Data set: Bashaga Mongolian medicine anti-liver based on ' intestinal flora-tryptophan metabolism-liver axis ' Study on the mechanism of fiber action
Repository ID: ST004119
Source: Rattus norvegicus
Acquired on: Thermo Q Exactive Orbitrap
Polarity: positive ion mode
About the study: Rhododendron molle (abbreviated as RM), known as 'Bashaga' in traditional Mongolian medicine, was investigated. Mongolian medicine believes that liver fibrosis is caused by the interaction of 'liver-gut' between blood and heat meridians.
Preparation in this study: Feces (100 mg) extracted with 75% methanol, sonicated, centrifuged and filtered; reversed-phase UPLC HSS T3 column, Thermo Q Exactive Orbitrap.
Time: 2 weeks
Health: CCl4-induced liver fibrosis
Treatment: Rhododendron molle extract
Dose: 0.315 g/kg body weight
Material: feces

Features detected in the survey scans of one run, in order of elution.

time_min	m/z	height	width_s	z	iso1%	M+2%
9.29	157.122	1.6e6	11	-	-	-
9.29	470.323	1.6e6	6	-	-	-
9.29	481.292	1.3e6	13	1	34	-
9.29	121.101	1.3e6	26	-	-	-
9.29	143.107	1.2e6	9	-	-	-
9.29	241.216	1.2e6	9	-	-	-
9.29	515.371	1.0e6	15	1	38	-
9.29	223.205	1.0e6	9	-	-	-
9.29	444.309	9.5e5	6	-	-	-
9.29	307.227	9.2e5	11	-	-	-
9.29	129.091	8.7e5	13	-	-	-
9.29	125.096	8.4e5	9	-	-	-
9.29	409.382	8.2e5	67	1	32	-
9.29	327.251	7.7e5	11	-	-	-
9.29	347.219	7.6e5	6	-	-	-
9.29	600.431	7.6e5	11	-	-	-
9.29	109.102	7.3e5	28	-	-	-
9.29	349.273	7.3e5	13	-	-	-
9.29	437.221	7.2e5	9	-	-	-
9.29	372.289	6.9e5	9	-	-	-
9.29	541.334	6.8e5	11	-	-	-
9.29	371.277	6.6e5	11	-	-	-
9.29	123.117	6.5e5	26	-	-	-
9.29	111.081	5.2e5	11	-	-	-
9.29	165.164	4.7e5	15	-	-	-
9.29	137.132	4.3e5	13	-	-	-
9.29	151.148	4.0e5	26	-	-	-
9.29	357.300	4.0e5	9	-	-	-
9.29	395.223	3.7e5	13	-	-	-
9.29	505.350	3.7e5	26	-	-	-
9.29	115.076	3.6e5	17	-	-	-
9.29	659.450	3.4e5	19	-	-	-
9.29	679.475	3.4e5	17	-	-	-
9.29	387.289	3.3e5	15	-	-	-
9.29	475.378	3.1e5	24	-	-	-
9.29	472.349	2.7e5	30	-	-	-
9.29	349.235	2.6e5	11	-	-	-
9.29	513.319	2.0e5	50	-	-	-
9.33	485.360	2.3e6	11	1	32	-
9.33	411.326	1.5e6	15	-	-	-
9.33	149.096	1.3e6	37	-	-	-
9.33	439.321	1.1e6	15	-	-	-
9.33	349.295	1.1e6	9	-	-	-
9.33	305.268	6.7e5	9	-	-	-
9.33	366.321	5.6e5	9	-	-	-
9.33	491.373	4.2e5	41	-	-	-
9.33	415.359	2.9e5	22	-	-	-
9.33	433.293	2.7e5	45	-	-	-
9.36	405.351	1.8e6	9	1	32	-
9.36	556.405	1.3e6	11	-	-	-
9.36	511.352	6.6e5	9	-	-	-
9.36	365.320	3.7e5	19	-	-	-
9.36	498.322	3.6e5	13	-	-	-
9.36	105.070	2.8e5	26	-	-	-
9.36	235.205	2.4e5	9	-	-	-
9.36	833.477	1.9e5	9	-	-	-
9.40	245.190	2.4e6	11	-	-	-
9.40	189.164	2.2e6	13	-	-	-
9.40	457.292	2.2e6	9	1	29	-
9.40	203.179	2.1e6	11	-	-	-
9.40	313.252	1.9e6	9	-	-	-
9.40	219.174	1.8e6	11	-	-	-
9.40	175.148	1.7e6	9	-	-	-
9.40	457.330	1.6e6	15	-	-	-
9.40	501.356	1.6e6	11	-	-	-
9.40	217.195	1.4e6	13	-	-	-
9.40	259.206	1.4e6	11	-	-	-
9.40	231.174	1.2e6	9	-	-	-
9.40	327.268	1.2e6	15	-	-	-
9.40	201.164	9.9e5	13	-	-	-
9.40	193.159	9.2e5	11	-	-	-
9.40	147.117	9.0e5	9	-	-	-
9.40	133.101	8.8e5	13	-	-	-
9.40	215.179	8.6e5	13	-	-	-
9.40	417.299	8.4e5	9	-	-	-
9.40	161.132	8.0e5	13	-	-	-
9.40	207.174	7.7e5	13	-	-	-
9.40	465.334	7.6e5	9	-	-	-
9.40	465.297	7.5e5	19	-	-	-
9.40	481.329	7.3e5	17	-	-	-
9.40	551.394	7.0e5	9	-	-	-
9.40	515.335	6.9e5	11	-	-	-
9.40	173.133	6.9e5	15	-	-	-
9.40	159.117	6.6e5	13	-	-	-
9.40	339.268	5.6e5	9	-	-	-
9.40	145.101	5.5e5	26	-	-	-
9.40	243.211	4.5e5	28	-	-	-
9.40	217.159	4.5e5	15	-	-	-
9.40	119.086	4.4e5	15	-	-	-
9.40	191.143	4.3e5	15	-	-	-
9.40	247.206	4.3e5	9	-	-	-
9.40	529.351	4.1e5	15	-	-	-
9.40	586.417	4.1e5	13	-	-	-
9.40	557.381	3.7e5	15	-	-	-
9.40	213.164	3.6e5	9	-	-	-
9.40	229.195	3.6e5	15	-	-	-
9.40	227.179	3.6e5	21	-	-	-
9.40	379.335	3.5e5	13	-	-	-
9.40	570.545	3.4e5	56	-	-	-
9.40	174.957	3.1e5	37	-	-	-
9.40	431.315	2.9e5	11	-	-	-
9.40	435.346	2.9e5	11	-	-	-
9.40	677.401	2.7e5	34	-	-	-
9.40	509.383	2.5e5	26	-	-	-
9.40	445.277	2.3e5	30	-	-	-
9.40	384.332	2.3e5	13	-	-	-
9.40	351.304	2.2e5	9	-	-	-
9.40	643.417	2.2e5	26	-	-	-
9.40	561.359	2.2e5	9	-	-	-
9.40	215.983	1.9e5	17	-	-	-
9.43	393.315	2.1e6	34	1	26	-
9.43	347.294	2.0e6	9	1	17	-
9.43	385.310	2.0e6	9	-	-	-
9.43	381.351	1.8e6	58	1	33	-
9.43	607.454	1.7e6	8	-	-	-
9.43	512.379	1.6e6	9	1	29	-
9.43	331.263	1.5e6	9	-	-	-
9.43	468.381	1.4e6	9	-	-	-
9.43	531.366	1.4e6	13	1	28	-
9.43	499.376	1.1e6	34	-	-	-
9.43	513.355	1.0e6	28	-	-	-
9.43	375.289	9.4e5	11	-	-	-
9.43	510.452	8.7e5	9	-	-	-
9.43	529.381	6.4e5	8	2	76	-
9.43	629.438	5.2e5	13	1	59	-
9.43	473.362	4.7e5	93	-	-	-
9.43	131.086	4.0e5	15	-	-	-
9.43	559.397	4.0e5	13	-	-	-
9.43	257.190	3.9e5	11	-	-	-
9.43	690.407	3.7e5	17	-	-	-
9.43	627.422	3.6e5	13	-	-	-
9.43	592.527	3.3e5	24	-	-	-
9.43	285.221	3.2e5	9	-	-	-
9.43	529.332	2.9e5	34	-	-	-
9.43	429.299	2.2e5	26	-	-	-
9.43	278.219	1.9e5	21	-	-	-
9.47	490.361	1.9e6	8	-	-	-
9.47	295.263	1.3e6	19	1	20	-
9.47	412.258	1.3e6	11	-	-	-
9.47	437.303	1.1e6	8	-	-	-
9.47	440.326	5.3e5	19	-	-	-
9.47	391.284	3.5e5	17	-	-	-
9.50	468.353	1.6e6	9	1	34	-
9.50	499.323	1.3e6	13	1	24	-
9.50	507.368	1.1e6	11	1	19	-
9.50	389.268	8.4e5	7	-	-	-
9.50	492.377	5.0e5	17	-	-	-
9.50	473.308	4.1e5	11	-	-	-
9.50	519.404	3.6e5	45	1	46	-
9.50	354.318	2.7e5	11	-	-	-
9.50	359.201	2.5e5	19	-	-	-
9.54	593.332	8.0e5	15	-	-	-
9.54	485.857	7.5e5	9	-	-	-
9.54	263.157	6.5e5	9	-	-	-
9.54	697.522	5.4e5	11	-	-	-
9.54	403.283	5.0e5	11	-	-	-
9.54	424.258	3.9e5	13	-	-	-
9.54	203.971	1.9e5	15	-	-	-
9.58	463.342	2.2e6	11	2	44	-
9.58	310.274	1.5e6	11	1	20	-
9.58	433.367	1.4e6	7	-	-	-
9.58	347.219	1.4e6	9	-	-	-
9.58	307.227	8.1e5	15	-	-	-
9.58	465.820	6.5e5	9	-	-	-
9.58	454.829	5.5e5	9	-	-	-
9.58	487.833	5.2e5	11	-	-	-
9.58	473.326	4.8e5	11	-	-	-
9.61	359.294	2.0e6	9	-	-	-
9.61	343.221	1.2e6	9	-	-	-
9.61	398.199	1.1e6	13	-	-	-
9.61	309.242	1.1e6	13	-	-	-
9.61	235.242	9.3e5	13	-	-	-
9.61	394.204	9.2e5	9	-	-	-
9.61	179.143	6.5e5	17	-	-	-
9.61	429.282	5.5e5	11	-	-	-
9.61	165.127	5.1e5	11	-	-	-
9.61	111.117	4.7e5	9	-	-	-
9.61	110.522	3.9e5	45	-	-	-
9.61	185.154	3.6e5	9	-	-	-
9.61	151.112	3.5e5	13	-	-	-
9.61	179.179	3.1e5	15	-	-	-
9.61	309.278	2.4e5	9	-	-	-
9.61	165.164	1.8e5	15	-	-	-
9.65	546.353	8.1e5	13	-	-	-
9.65	400.329	7.5e5	19	-	-	-
9.65	443.807	6.7e5	11	2	63	-
9.65	441.831	6.6e5	11	-	-	-
9.65	453.335	6.4e5	11	1	47	-
9.65	112.520	6.1e5	47	-	-	-
9.65	432.816	6.0e5	13	-	-	-
9.65	864.624	5.8e5	11	-	-	-
9.65	137.096	2.0e5	15	-	-	-
9.65	303.232	1.9e5	15	-	-	-
9.65	117.960	1.7e5	13	-	-	-
9.69	820.598	2.2e6	11	1	41	-
9.69	380.300	2.0e6	11	-	-	-
9.69	344.316	2.0e6	9	-	-	-
9.69	323.221	1.2e6	9	-	-	-
9.69	490.361	1.2e6	9	-	-	-
9.69	340.284	1.1e6	15	1	22	-
